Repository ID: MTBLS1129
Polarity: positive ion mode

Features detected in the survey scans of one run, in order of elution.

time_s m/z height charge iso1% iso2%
636 422.761 2.5e4 - - -
636 771.607 2.3e4 - - -
636 400.769 2.2e4 - - -
636 390.777 2.2e4 2 66 -
636 721.582 2.1e4 - - -
636 364.258 2.1e4 - - -
636 405.789 1.9e4 2 48 -
636 476.749 1.9e4 - - -
636 731.526 1.9e4 - - -
636 381.740 1.8e4 2 38 -
636 763.602 1.8e4 - - -
636 735.586 1.8e4 - - -
636 380.269 1.6e4 - - -
636 423.767 1.5e4 - - -
636 416.782 1.4e4 - - -
636 477.756 1.4e4 - - -
636 288.920 1.4e4 - - -
636 601.518 1.4e4 1 36 -
636 804.057 1.3e4 - - -
636 242.913 1.2e4 - - -
636 824.652 1.2e4 - - -
636 461.803 1.1e4 - - -
636 435.769 1.0e4 - - -
636 490.813 1.0e4 - - -
636 384.774 1.0e4 - - -
636 548.407 9.8e3 - - -
636 395.754 9.8e3 - - -
636 404.287 9.7e3 - - -
636 528.720 9.3e3 - - -
636 538.383 9.1e3 - - -
636 361.276 8.3e3 - - -
636 405.285 8.2e3 - - -
636 422.227 8.1e3 - - -
636 799.513 7.9e3 - - -
636 424.274 7.7e3 - - -
636 427.320 7.5e3 - - -
636 639.277 7.5e3 - - -
636 799.675 7.4e3 - - -
636 417.294 7.4e3 - - -
636 484.727 6.5e3 - - -
